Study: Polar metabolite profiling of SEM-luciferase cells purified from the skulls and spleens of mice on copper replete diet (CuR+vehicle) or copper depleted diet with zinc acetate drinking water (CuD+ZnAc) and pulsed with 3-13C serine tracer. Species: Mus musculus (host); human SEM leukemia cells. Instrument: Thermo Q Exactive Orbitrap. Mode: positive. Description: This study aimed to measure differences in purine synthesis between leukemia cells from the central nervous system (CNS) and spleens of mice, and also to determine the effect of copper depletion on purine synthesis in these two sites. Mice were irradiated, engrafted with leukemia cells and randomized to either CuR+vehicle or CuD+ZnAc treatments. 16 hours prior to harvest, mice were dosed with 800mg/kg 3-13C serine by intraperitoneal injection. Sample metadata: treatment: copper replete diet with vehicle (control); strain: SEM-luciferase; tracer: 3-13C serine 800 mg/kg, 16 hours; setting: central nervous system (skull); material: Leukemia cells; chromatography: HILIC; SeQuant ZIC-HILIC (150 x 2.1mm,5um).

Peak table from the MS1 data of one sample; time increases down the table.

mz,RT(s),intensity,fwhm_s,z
488.328,471,5.2e5,11,-
204.121,471,3.3e5,13,-
789.588,472,5.0e5,18,-
620.403,472,4.3e5,22,-
195.122,472,4.1e5,21,-
811.572,472,3.8e5,11,-
214.178,472,2.6e5,13,-
87.091,472,2.3e5,9,-
140.126,473,9.6e5,32,-
576.376,473,5.6e5,14,-
178.058,473,5.1e5,15,-
339.329,473,3.2e5,10,-
582.955,473,2.7e5,8,-
91.714,473,2.6e5,9,-
371.023,474,1.0e6,31,-
131.081,474,8.8e5,17,-
91.052,474,5.1e5,16,-
428.359,474,4.9e5,17,-
176.139,474,4.6e5,13,-
116.107,474,4.2e5,10,-
146.092,474,4.2e5,19,-
146.081,474,3.6e5,16,-
302.232,474,3.4e5,16,-
159.112,474,3.4e5,15,-
128.143,474,3.1e5,8,-
178.122,474,2.9e5,8,-
164.091,474,2.8e5,14,-
298.085,474,2.5e5,14,-
398.088,476,8.7e5,11,-
333.056,476,8.2e5,9,-
104.136,476,6.9e5,21,-
488.205,476,5.8e5,13,-
329.132,476,4.5e5,16,-
148.113,476,3.9e5,13,-
286.239,476,3.7e5,13,-
400.232,476,2.6e5,15,-
112.050,476,2.5e5,13,-
97.027,477,4.3e5,18,-
663.419,477,3.3e5,14,-
90.078,477,2.9e5,8,-
193.158,477,1.9e5,9,-
226.119,478,5.4e5,17,-
172.132,478,5.1e5,21,-
205.189,478,2.4e5,16,-
185.091,478,2.4e5,10,-
172.152,478,2.0e5,13,-
605.139,479,7.5e5,9,-
723.158,479,3.4e5,5,-
406.101,479,3.3e5,11,-
198.148,479,2.0e5,7,-
702.098,480,8.6e5,9,-
386.007,480,7.0e5,8,-
239.144,480,5.2e5,16,-
212.210,480,5.2e5,31,-
233.109,480,4.7e5,9,-
168.157,480,3.3e5,11,-
276.187,480,3.0e5,11,-
118.122,480,2.9e5,13,-
239.135,480,2.5e5,14,-
686.065,481,1.1e6,8,-
367.131,481,8.6e5,16,-
253.098,481,8.1e5,24,-
97.028,481,6.4e5,14,-
426.025,481,4.6e5,11,-
377.184,481,4.5e5,17,-
75.099,481,2.9e5,21,-
272.164,481,2.8e5,8,-
144.138,481,2.7e5,8,-
87.016,481,2.6e5,7,-
251.179,481,2.1e5,8,-
495.037,482,1.5e6,7,1
228.108,482,6.8e5,9,-
559.124,482,5.3e5,8,-
526.398,482,3.4e5,17,-
104.079,484,1.2e6,18,-
169.058,484,9.5e5,6,-
104.113,484,7.6e5,21,-
805.132,484,7.6e5,6,-
480.054,484,7.2e5,8,-
169.985,484,7.2e5,9,-
517.087,484,3.4e5,7,-
437.067,484,3.0e5,8,-
205.128,484,2.8e5,5,-
472.211,484,2.1e5,8,-
473.056,485,1.5e6,8,-
351.063,485,1.0e6,15,-
620.048,485,8.6e5,6,-
245.074,485,5.3e5,11,-
119.035,485,4.0e5,8,-
182.164,485,3.8e5,11,-
354.320,485,2.9e5,17,-
73.789,486,1.0e6,15,-
114.091,486,4.8e5,32,-
161.091,486,2.3e5,11,-
833.114,487,1.4e6,7,-
848.100,487,1.4e6,9,1
522.087,487,1.3e6,7,-
590.079,487,9.8e5,8,-
88.112,487,9.6e5,15,-
538.987,487,7.4e5,19,-
656.055,487,6.3e5,14,-
495.079,487,6.0e5,7,-
715.095,487,5.8e5,7,-
399.013,487,5.4e5,15,-
485.041,487,4.5e5,8,-
245.060,487,4.1e5,27,-
73.901,487,3.8e5,16,-
126.028,488,1.4e6,21,-
73.790,488,1.3e6,15,-
126.015,488,1.1e6,9,-
826.060,488,6.7e5,11,-
973.117,488,5.7e5,8,-
459.078,488,5.7e5,23,-
647.100,488,5.5e5,6,-
600.063,488,5.2e5,7,-
420.309,488,4.9e5,9,-
879.080,488,4.6e5,7,-
229.195,488,4.6e5,32,-
384.131,488,4.4e5,21,-
149.082,488,4.4e5,22,-
250.086,488,4.0e5,10,-
560.045,488,3.9e5,21,-
397.998,488,3.1e5,17,-
340.068,488,2.7e5,6,-
306.252,488,2.5e5,8,-
648.028,489,1.0e6,10,-
351.041,489,8.6e5,16,-
168.051,489,7.0e5,15,-
169.043,489,6.9e5,16,-
126.012,489,6.4e5,18,-
895.099,490,1.5e6,8,2
130.044,490,1.4e6,8,-
833.086,490,1.3e6,7,2
944.128,490,1.2e6,10,-
400.007,490,1.1e6,16,-
525.009,490,9.8e5,18,-
554.045,490,8.6e5,15,-
822.084,490,8.1e5,7,1
814.570,490,6.9e5,7,-
819.107,490,6.9e5,13,-
893.107,490,6.7e5,10,-
147.124,490,6.6e5,18,-
185.058,490,5.4e5,18,-
627.545,490,5.0e5,10,-
85.896,490,2.5e5,7,-
130.044,492,1.4e6,7,-
147.068,492,1.4e6,15,-
698.067,492,1.3e6,8,2
574.530,492,1.3e6,7,-
957.610,492,1.2e6,7,1
643.073,492,1.2e6,8,-
759.576,492,1.0e6,9,2
768.591,492,8.1e5,10,2
630.044,492,7.8e5,11,-
147.086,492,6.6e5,18,-
564.538,492,6.0e5,9,-
690.054,492,5.9e5,6,-
147.064,492,3.8e5,17,-
927.099,492,3.7e5,9,-
366.120,492,3.4e5,15,-
771.991,492,3.4e5,15,-
689.553,493,1.6e6,8,-
637.037,493,8.9e5,7,2
270.046,493,8.2e5,59,-
884.596,493,8.1e5,6,-
813.571,493,8.0e5,8,-
563.539,493,7.5e5,8,2
762.054,493,7.2e5,8,-
147.123,493,7.2e5,18,-
149.999,493,4.9e5,27,-
83.453,493,4.1e5,9,-
880.077,493,4.1e5,6,-
266.079,493,4.0e5,16,-
824.061,494,1.3e6,15,1
427.043,494,1.2e6,17,-
677.064,494,1.1e6,9,-
252.028,494,9.4e5,18,-
584.058,494,8.8e5,10,-
148.082,494,7.6e5,19,-
126.031,494,7.5e5,11,-
268.077,494,6.2e5,30,-
229.114,494,5.8e5,19,-
699.545,494,5.7e5,15,-
457.550,494,5.1e5,14,-
945.130,494,5.0e5,10,-
80.964,494,5.0e5,18,-
646.974,494,4.6e5,19,-
339.329,494,4.5e5,22,-
332.548,495,1.5e6,9,-
130.044,495,1.4e6,18,-
232.077,495,1.3e6,16,-
393.058,495,1.2e6,13,-
626.548,495,8.6e5,10,-
147.066,495,6.0e5,10,-
387.016,495,5.2e5,7,-
174.039,495,4.9e5,22,-
130.009,495,4.7e5,15,-
574.031,495,4.4e5,8,-
413.984,495,4.1e5,17,-
177.123,495,3.0e5,22,-
524.016,496,6.8e5,14,-
521.960,496,4.7e5,27,-
278.077,496,3.8e5,29,-
117.073,496,3.1e5,22,-
130.045,497,1.3e6,13,-
125.984,497,1.1e6,19,-
126.060,497,9.6e5,21,-
424.562,497,7.7e5,13,-
130.056,497,6.2e5,17,-
389.158,497,6.0e5,14,-
106.086,497,5.3e5,41,-
205.045,497,3.0e5,17,-
158.096,497,2.3e5,17,-
449.025,498,1.4e6,25,1
129.018,498,1.0e6,23,-
95.012,498,9.3e5,24,-
112.039,498,7.6e5,22,-
723.115,498,7.1e5,13,-
316.046,498,6.6e5,46,-
612.073,498,5.9e5,7,-
127.027,498,4.6e5,18,-
103.058,498,4.5e5,6,-
111.007,498,3.8e5,19,-
131.162,498,3.8e5,16,-
253.086,498,3.5e5,16,-
126.032,498,3.4e5,15,-
110.007,498,3.4e5,18,-
810.569,498,3.3e5,15,-
324.022,498,3.2e5,11,-
89.107,498,3.1e5,10,-
620.092,498,2.6e5,10,-
332.910,498,2.6e5,22,-
202.070,498,2.5e5,9,-
141.999,498,2.4e5,15,-
97.028,498,1.9e5,14,-
329.168,498,1.8e5,11,-
487.063,500,7.1e5,10,-
173.091,500,6.9e5,16,-
362.060,500,3.7e5,13,-
789.588,500,3.6e5,22,-
144.065,500,3.4e5,41,-
131.081,500,2.5e5,15,-
249.102,501,1.2e6,21,-
333.089,501,9.0e5,14,-
301.102,501,6.6e5,11,-
362.169,501,4.6e5,14,-
136.039,501,3.3e5,23,-
83.270,501,3.1e5,46,-
274.095,501,2.9e5,15,-
428.011,501,2.3e5,7,-
344.050,502,1.1e6,11,-
198.052,502,8.2e5,13,-
235.629,502,5.1e5,15,-
101.016,502,4.6e5,15,-
163.977,502,4.5e5,31,-
598.100,502,3.7e5,10,-
373.050,502,2.9e5,10,-
419.059,502,2.7e5,13,-
122.081,502,2.6e5,14,-
75.055,502,2.5e5,16,-
394.057,503,4.5e5,19,-
354.113,503,3.3e5,14,-
206.064,503,3.1e5,14,-
338.071,503,2.6e5,10,-
486.042,504,4.5e5,10,-
276.062,504,4.3e5,16,-
210.059,504,4.1e5,16,-
189.030,504,3.8e5,21,-
204.085,504,3.4e5,17,-
680.446,504,3.4e5,13,-
138.054,504,2.9e5,11,-
258.137,504,2.9e5,10,-
182.164,504,2.8e5,5,-
159.028,504,2.8e5,13,-
178.122,504,2.7e5,16,-
173.020,504,1.8e5,9,-
323.131,505,1.4e6,11,-
191.065,505,1.1e6,18,-
258.047,505,8.5e5,26,-
360.044,505,6.6e5,11,-
233.072,505,4.4e5,22,-
365.087,505,3.7e5,18,-
304.102,505,3.4e5,8,-
611.053,505,1.9e5,8,-
477.052,505,1.7e5,8,-
198.075,506,4.9e5,16,-
189.086,506,2.8e5,14,-
176.055,506,2.5e5,8,-
508.039,506,2.0e5,8,-
206.038,506,1.6e5,6,-
378.064,508,1.1e6,18,-
383.020,508,7.9e5,11,-
347.055,508,7.2e5,13,-
361.155,508,6.6e5,14,-
199.020,508,6.4e5,14,-
342.087,508,5.8e5,15,-
360.133,508,5.4e5,18,-
113.023,508,4.6e5,33,-
696.109,508,3.5e5,9,-
115.050,508,3.3e5,15,-
329.048,508,2.7e5,8,-
260.069,508,2.5e5,8,-
568.979,508,2.4e5,8,-
224.056,509,9.2e5,10,-
228.087,509,9.1e5,21,-
263.079,509,8.3e5,9,-
157.060,509,6.2e5,10,-
649.431,509,5.8e5,37,-
294.072,509,4.4e5,11,-
257.070,509,4.1e5,6,-
244.159,509,3.9e5,11,-
112.050,509,3.7e5,21,-
158.080,509,2.9e5,16,-
333.235,509,2.6e5,19,-
261.061,509,1.6e5,6,-
100.112,510,1.5e6,106,-
284.070,510,1.0e6,13,-
190.070,510,7.8e5,11,-
245.071,510,4.5e5,9,-
507.032,510,3.9e5,15,-
464.078,510,3.2e5,5,-
71.939,510,1.3e5,6,-
393.083,511,1.3e6,9,-
308.086,511,1.1e6,8,-
160.060,511,8.0e5,14,-
86.060,511,7.8e5,13,-
471.006,511,7.3e5,9,-
348.073,511,6.1e5,9,-
74.023,511,5.8e5,11,-
204.132,511,4.7e5,10,-
256.087,511,4.3e5,9,-
211.069,511,3.8e5,16,-
620.403,511,3.4e5,16,-
377.068,511,3.3e5,13,-
278.115,511,3.0e5,14,-
137.045,511,2.9e5,26,-
214.069,511,2.8e5,11,-
457.277,511,2.6e5,14,-
168.043,512,1.6e6,14,-
118.061,512,1.5e6,16,-
412.019,512,7.3e5,10,-
371.023,512,5.4e5,8,-
288.109,512,5.1e5,9,-
228.114,512,4.7e5,10,-
324.079,512,4.0e5,7,-
178.070,512,3.0e5,14,-
155.042,513,5.3e5,7,-
480.053,513,4.6e5,6,-
523.071,514,1.4e6,6,-
508.077,514,7.7e5,10,-
130.089,514,6.2e5,15,-
491.069,516,1.6e6,11,-
148.048,516,1.5e6,10,-
224.073,516,9.6e5,17,-
507.044,516,6.8e5,5,-
169.985,516,5.0e5,6,-
460.177,516,3.5e5,10,-
425.021,517,9.6e5,11,-
172.060,517,8.7e5,11,-
623.114,518,9.9e5,11,-
486.115,518,9.2e5,7,-
441.058,518,7.5e5,9,-
80.049,518,6.0e5,15,-
337.035,519,1.1e6,16,-
309.076,519,9.8e5,11,-
295.102,519,8.5e5,10,-
514.077,520,1.6e6,9,-
98.983,520,1.5e6,6,-
647.112,520,1.3e6,11,1
720.074,520,6.7e5,8,-
192.023,520,5.5e5,14,-
71.073,520,4.9e5,17,-
266.115,520,4.7e5,11,-
520.082,521,1.1e6,10,-
384.095,521,9.8e5,15,-
587.100,521,8.6e5,11,-
130.010,521,6.7e5,10,-
156.041,522,1.4e6,17,-
353.092,522,1.3e6,13,-
166.026,522,7.1e5,17,-
91.713,522,5.8e5,25,-
353.080,522,4.5e5,8,-
331.031,524,1.4e6,14,-
172.079,524,1.0e6,16,-
713.156,524,9.3e5,7,-
318.054,524,5.3e5,9,-
184.088,525,1.6e6,13,-
532.350,525,4.9e5,103,-
584.111,525,4.7e5,9,-
550.171,526,1.2e6,10,-
427.081,526,1.1e6,13,-
395.139,526,8.1e5,17,-
77.042,526,5.6e5,16,-
86.096,527,1.3e6,11,-
110.057,527,6.7e5,22,-
272.164,528,7.2e5,15,-
120.101,528,6.3e5,15,-
161.128,528,5.1e5,15,-
391.139,529,9.2e5,9,-
148.003,529,6.8e5,7,-
